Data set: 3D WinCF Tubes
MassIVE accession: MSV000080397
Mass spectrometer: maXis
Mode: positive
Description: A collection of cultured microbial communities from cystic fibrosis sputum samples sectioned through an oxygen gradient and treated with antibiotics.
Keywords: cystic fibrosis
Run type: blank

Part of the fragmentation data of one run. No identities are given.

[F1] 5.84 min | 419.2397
[419.2389, 100] / [417.2614, 12] / [387.8716, 11] / [384.1223, 13] / [353.1605, 11] / [340.2102, 12] / [311.9978, 12] / [305.1676, 14] / [299.1621, 11] / [250.8989, 13] / [244.0630, 14] / [218.9173, 12] / [216.1291, 11] / [214.8626, 12] / [202.1056, 11] / [171.9612, 12] / [164.9207, 12] / [149.0207, 26] / [147.0736, 12] / [145.0411, 13] / [140.9902, 12] / [124.1346, 13]

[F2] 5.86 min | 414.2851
[323.1859, 18] / [319.1953, 11] / [285.1276, 9] / [278.1089, 8] / [268.1223, 8] / [267.1201, 100] / [265.0907, 10] / [220.1762, 16] / [219.1704, 63] / [205.1224, 10] / [201.0956, 12] / [200.0959, 10] / [193.0946, 11] / [184.0756, 9] / [177.0903, 13] / [165.0027, 11] / [163.1094, 46] / [162.0741, 9] / [149.0548, 13] / [147.0786, 9] / [121.0599, 9] / [119.0791, 11]

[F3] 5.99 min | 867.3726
[833.0430, 3] / [775.8428, 4] / [692.9119, 4] / [618.1268, 3] / [518.7967, 3] / [515.0951, 4] / [501.3333, 4] / [488.8120, 3] / [459.7156, 4] / [456.2167, 4] / [456.1671, 10] / [455.2597, 3] / [455.1693, 25] / [454.2720, 3] / [454.1677, 42] / [453.1675, 100] / [438.1927, 5] / [437.1931, 14] / [384.9642, 3] / [277.1148, 5] / [168.0654, 4] / [99.0397, 4]

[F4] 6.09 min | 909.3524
[867.3575, 6] / [501.1463, 7] / [500.1626, 6] / [499.1660, 30] / [497.1508, 10] / [496.1565, 7] / [495.1466, 25] / [493.3581, 6] / [493.1302, 8] / [492.1482, 14] / [491.1318, 21] / [490.1378, 10] / [489.1756, 9] / [489.1339, 6] / [472.1662, 6] / [440.1965, 5] / [439.1976, 9] / [438.1957, 35] / [437.2633, 7] / [437.1917, 100] / [437.1044, 6] / [404.1728, 7]

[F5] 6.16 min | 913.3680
[634.2441, 6] / [630.5948, 6] / [518.1728, 5] / [517.1642, 6] / [502.4607, 6] / [501.1645, 10] / [500.1681, 29] / [499.1646, 100] / [497.1534, 11] / [496.1453, 15] / [495.1514, 21] / [472.1768, 6] / [456.1599, 5] / [439.2014, 11] / [438.1955, 27] / [437.1931, 100] / [434.2007, 7] / [432.2188, 5] / [343.0324, 7] / [261.0218, 6] / [253.0634, 6] / [217.1154, 6]

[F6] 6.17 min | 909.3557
[510.1600, 5] / [500.1590, 6] / [499.1584, 21] / [499.1194, 5] / [498.1508, 8] / [496.1551, 7] / [495.6525, 6] / [495.1509, 20] / [493.1324, 5] / [491.2104, 5] / [491.1262, 10] / [490.1364, 7] / [489.1990, 5] / [489.1387, 5] / [489.1143, 5] / [471.1617, 8] / [439.2027, 6] / [438.1960, 21] / [437.1917, 100] / [413.4088, 5] / [380.1416, 5] / [259.7065, 4]

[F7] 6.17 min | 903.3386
[784.8778, 10] / [674.0994, 9] / [650.2378, 9] / [509.1430, 12] / [508.1466, 9] / [507.1441, 10] / [493.1199, 9] / [491.1334, 56] / [491.0518, 9] / [490.1369, 39] / [489.2210, 17] / [489.1344, 100] / [487.7053, 12] / [485.2763, 9] / [472.1849, 9] / [471.1595, 16] / [437.1931, 9] / [415.2080, 18] / [339.2877, 17] / [310.0942, 12] / [247.0660, 10] / [203.0223, 12]

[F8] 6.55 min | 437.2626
[398.1447, 23] / [395.1069, 23] / [393.1093, 41] / [379.1165, 29] / [376.0958, 39] / [371.1583, 21] / [361.0903, 30] / [353.1613, 100] / [341.1566, 24] / [337.1955, 28] / [336.1566, 21] / [335.1457, 70] / [317.1527, 24] / [301.1739, 23] / [279.0871, 21] / [252.9939, 21] / [218.1501, 28] / [204.1141, 26] / [159.0410, 26] / [156.9820, 32] / [119.0817, 34] / [107.0394, 21]

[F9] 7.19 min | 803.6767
[790.6525, 8] / [678.0018, 8] / [675.1476, 8] / [671.7481, 10] / [661.6274, 9] / [621.8443, 10] / [612.7666, 9] / [583.7275, 9] / [582.1006, 8] / [541.9232, 8] / [537.0429, 8] / [476.8732, 8] / [464.3304, 12] / [398.0738, 10] / [378.8963, 9] / [368.9141, 8] / [303.1292, 8] / [242.9122, 9] / [185.0820, 8] / [184.0706, 100] / [177.0134, 9] / [140.0665, 8]

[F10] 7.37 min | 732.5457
[624.7975, 12] / [591.5509, 15] / [524.0035, 11] / [513.1169, 11] / [505.2672, 11] / [487.9164, 14] / [486.7666, 12] / [456.8946, 10] / [451.8141, 12] / [397.9748, 12] / [393.3052, 10] / [371.2278, 15] / [370.0109, 11] / [323.1066, 13] / [317.1173, 12] / [268.0603, 13] / [185.0765, 12] / [184.9666, 13] / [184.0692, 100] / [177.0875, 10] / [157.0993, 14] / [133.0830, 31]

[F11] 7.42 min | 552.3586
[552.3569, 100] / [545.9759, 24] / [507.2892, 22] / [493.3280, 22] / [490.2819, 32] / [469.1796, 26] / [406.2570, 27] / [404.9052, 24] / [402.2336, 27] / [377.1382, 21] / [360.6984, 28] / [321.9430, 32] / [298.1663, 27] / [280.9305, 28] / [245.0395, 29] / [241.0602, 31] / [183.1463, 32] / [155.0555, 60] / [141.0471, 30] / [136.0584, 34] / [123.1092, 30] / [114.0512, 25]

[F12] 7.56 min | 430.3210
[430.3205, 100] / [425.1804, 32] / [391.0572, 25] / [389.4275, 23] / [331.7643, 38] / [321.1512, 26] / [318.9712, 22] / [286.0175, 23] / [274.0723, 31] / [249.1514, 21] / [210.9065, 25] / [202.1032, 21] / [187.0922, 25] / [184.0646, 29] / [183.9998, 24] / [176.0625, 23] / [162.0436, 23] / [159.0011, 25] / [140.0688, 24] / [136.1116, 26] / [122.0526, 33] / [115.0554, 35]

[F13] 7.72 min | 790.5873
[788.6299, 8] / [647.5829, 9] / [605.5513, 29] / [603.5466, 12] / [588.8491, 10] / [575.1483, 9] / [548.9476, 8] / [523.2166, 9] / [523.1484, 9] / [506.2686, 10] / [449.1477, 9] / [399.8925, 9] / [359.9623, 10] / [341.3040, 9] / [185.0736, 10] / [184.0698, 100] / [176.9817, 9] / [133.0796, 12] / [124.9933, 10] / [124.1192, 9] / [106.0566, 10] / [95.0798, 9]

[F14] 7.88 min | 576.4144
[576.4142, 100] / [567.8813, 11] / [543.3025, 13] / [497.3751, 13] / [430.8016, 12] / [373.0603, 12] / [371.6717, 11] / [371.0358, 17] / [325.1998, 12] / [265.1646, 13] / [227.1132, 18] / [213.1119, 12] / [205.0837, 11] / [202.0998, 17] / [185.0690, 12] / [154.1529, 14] / [143.0464, 14] / [135.1114, 17] / [127.0709, 15] / [119.0752, 25] / [111.0373, 14] / [109.0998, 15]

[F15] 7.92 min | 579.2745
[579.2744, 100] / [577.3186, 7] / [576.7074, 8] / [576.4150, 12] / [561.2657, 15] / [520.2735, 8] / [519.2538, 11] / [515.2482, 7] / [449.1765, 7] / [439.2346, 7] / [431.3340, 9] / [360.2334, 10] / [350.2375, 7] / [313.0589, 7] / [273.1447, 8] / [250.1656, 10] / [235.0879, 9] / [233.1231, 7] / [217.1208, 7] / [156.0667, 9] / [95.0797, 7] / [91.0619, 8]

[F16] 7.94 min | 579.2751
[579.2749, 100] / [576.3654, 6] / [565.3069, 6] / [561.2659, 9] / [559.2875, 8] / [519.3016, 8] / [481.3114, 5] / [445.1995, 13] / [373.2174, 5] / [347.1415, 9] / [310.8678, 7] / [294.9100, 6] / [283.9397, 6] / [246.1447, 6] / [226.9244, 6] / [213.0073, 8] / [183.9968, 5] / [147.9982, 6] / [120.0925, 7] / [119.0824, 6] / [87.9921, 5] / [83.0417, 6]

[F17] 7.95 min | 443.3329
[443.3334, 100] / [441.2614, 9] / [376.2455, 7] / [371.2040, 5] / [340.3190, 6] / [338.1669, 5] / [323.2238, 7] / [311.2499, 5] / [284.8683, 8] / [261.1375, 7] / [246.0293, 6] / [242.0080, 4] / [231.9256, 8] / [228.1087, 5] / [218.0384, 8] / [209.1143, 5] / [208.1323, 9] / [180.9570, 4] / [176.0622, 6] / [134.9958, 8] / [129.0324, 4] / [121.0967, 6]

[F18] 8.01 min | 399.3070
[399.3090, 100] / [366.4128, 9] / [354.3682, 6] / [317.6798, 7] / [285.2413, 7] / [285.1071, 9] / [264.2617, 7] / [262.2498, 8] / [260.1263, 8] / [218.1063, 8] / [217.1034, 8] / [209.1204, 8] / [188.0178, 8] / [184.0692, 10] / [175.0352, 7] / [167.0645, 8] / [166.0562, 7] / [156.1706, 12] / [141.9360, 6] / [134.9752, 6] / [119.0883, 8] / [86.0875, 8]

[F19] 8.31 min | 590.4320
[590.4363, 100] / [588.9319, 41] / [588.3748, 49] / [587.4326, 40] / [557.3167, 44] / [444.2411, 36] / [437.1719, 39] / [413.2722, 37] / [348.0841, 39] / [328.8927, 42] / [292.1082, 43] / [287.2430, 45] / [272.0132, 57] / [234.9895, 47] / [232.1141, 36] / [209.1380, 39] / [184.0676, 38] / [182.0423, 45] / [138.9022, 38] / [130.0760, 49] / [118.0948, 39] / [118.0776, 39]

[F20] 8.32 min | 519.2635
[519.2609, 100] / [480.1669, 13] / [469.1064, 15] / [459.2828, 12] / [349.2680, 13] / [319.0710, 14] / [306.1133, 13] / [270.0985, 15] / [254.1055, 14] / [252.0468, 15] / [251.0903, 16] / [248.9007, 14] / [233.0720, 18] / [224.8814, 12] / [196.9896, 13] / [194.1983, 12] / [168.9508, 18] / [161.0911, 26] / [157.0421, 20] / [146.0727, 17] / [104.0010, 15] / [89.0529, 15]

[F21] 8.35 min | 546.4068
[521.6622, 80] / [489.2928, 57] / [481.3256, 59] / [456.2273, 54] / [437.2126, 66] / [415.2012, 72] / [363.1560, 62] / [313.2667, 74] / [302.0918, 87] / [288.0887, 64] / [283.2806, 76] / [259.9435, 76] / [259.1653, 62] / [217.1180, 54] / [203.0588, 61] / [163.1690, 66] / [162.9939, 70] / [155.0750, 59] / [147.0133, 100] / [139.1199, 59] / [133.0788, 79] / [44.9773, 55]

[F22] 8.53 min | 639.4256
[639.4188, 41] / [626.3336, 9] / [606.5823, 11] / [584.3686, 9] / [583.3675, 16] / [528.3170, 14] / [527.2953, 22] / [523.4847, 10] / [484.1910, 10] / [323.1851, 9] / [313.2704, 10] / [231.0942, 10] / [221.1821, 9] / [220.1737, 24] / [219.1724, 100] / [219.0792, 12] / [201.0811, 10] / [179.1249, 10] / [131.0616, 11] / [130.1120, 9] / [107.0477, 10] / [51.0043, 9]

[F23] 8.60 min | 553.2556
[553.2568, 100] / [551.6329, 16] / [425.4507, 16] / [419.2615, 13] / [419.1843, 18] / [408.9545, 12] / [301.3009, 20] / [294.1325, 12] / [293.0970, 11] / [286.1854, 11] / [271.2754, 15] / [224.0054, 13] / [220.1012, 11] / [218.1326, 11] / [195.1160, 12] / [178.0091, 15] / [147.0060, 14] / [142.1681, 21] / [129.0529, 15] / [127.0597, 16] / [120.0867, 14] / [119.0795, 12]

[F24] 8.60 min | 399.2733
[354.1585, 11] / [349.6687, 14] / [341.1898, 14] / [340.3458, 10] / [320.1579, 10] / [264.2679, 17] / [248.2358, 10] / [227.1253, 12] / [212.9178, 12] / [209.0542, 11] / [189.1424, 10] / [184.0721, 12] / [154.0531, 12] / [153.0500, 100] / [151.1150, 15] / [136.0791, 11] / [133.0971, 15] / [125.0565, 23] / [124.9954, 11] / [109.0541, 13] / [81.0699, 20] / [77.0313, 11]

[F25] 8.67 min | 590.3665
[590.3640, 100] / [587.6148, 17] / [530.3502, 30] / [478.2365, 27] / [436.2906, 15] / [421.2547, 20] / [418.2137, 31] / [297.1714, 15] / [292.1519, 16] / [283.1136, 22] / [272.9710, 15] / [262.1463, 35] / [252.8931, 15] / [251.0849, 17] / [250.1566, 16] / [238.0326, 15] / [234.1437, 17] / [223.0985, 22] / [184.0754, 16] / [149.0548, 21] / [134.1797, 18] / [88.8859, 19]

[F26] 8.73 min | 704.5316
[605.5400, 25] / [603.5214, 10] / [591.3150, 11] / [564.5438, 20] / [564.5030, 17] / [563.5068, 34] / [431.2892, 10] / [395.2629, 11] / [374.2711, 10] / [340.2932, 11] / [339.2854, 16] / [323.1101, 16] / [311.2506, 12] / [266.2926, 14] / [265.2523, 10] / [235.0882, 10] / [233.2236, 10] / [220.2135, 9] / [200.9487, 12] / [184.0705, 100] / [123.1113, 10] / [97.0947, 13]

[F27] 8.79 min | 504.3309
[504.3270, 100] / [451.8482, 10] / [445.3069, 18] / [444.3112, 28] / [393.2054, 10] / [392.2068, 44] / [388.2468, 11] / [387.2420, 10] / [332.1862, 17] / [254.1360, 30] / [252.1195, 13] / [249.1095, 20] / [236.1245, 47] / [234.1095, 23] / [216.0977, 19] / [208.1333, 11] / [190.1215, 19] / [181.1251, 17] / [163.1376, 10] / [163.1080, 12] / [161.0911, 10] / [107.0828, 10]

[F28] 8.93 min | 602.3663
[602.3667, 100] / [543.3716, 9] / [543.3433, 8] / [542.3440, 33] / [490.2420, 11] / [483.3249, 8] / [482.3216, 10] / [430.2163, 16] / [370.1992, 11] / [310.1663, 7] / [294.1548, 11] / [292.1529, 46] / [275.1431, 15] / [274.1408, 27] / [256.1328, 12] / [247.1345, 9] / [246.1484, 19] / [230.1437, 8] / [218.1458, 9] / [150.9228, 8] / [121.0574, 10] / [112.0851, 9]

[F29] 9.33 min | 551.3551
[551.3584, 100] / [549.3386, 64] / [489.3110, 15] / [439.2245, 21] / [438.2206, 17] / [377.1918, 18] / [327.1042, 15] / [251.0889, 45] / [246.2480, 13] / [234.1504, 12] / [233.1167, 14] / [227.0778, 14] / [225.1316, 18] / [225.0732, 30] / [223.0915, 15] / [215.0696, 14] / [205.0827, 21] / [187.0722, 13] / [185.0750, 34] / [151.0662, 13] / [134.9983, 12] / [127.9667, 14]

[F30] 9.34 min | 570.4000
[461.2899, 14] / [339.3347, 13] / [329.2311, 26] / [320.1652, 13] / [303.1777, 15] / [269.8597, 13] / [269.0995, 54] / [266.1369, 13] / [252.0903, 16] / [251.0895, 100] / [233.0788, 25] / [223.1139, 14] / [205.0845, 51] / [189.0796, 15] / [184.0754, 13] / [159.0772, 13] / [133.0766, 13] / [131.0821, 17] / [127.0912, 13] / [127.0352, 15] / [121.0969, 14] / [107.9650, 13]
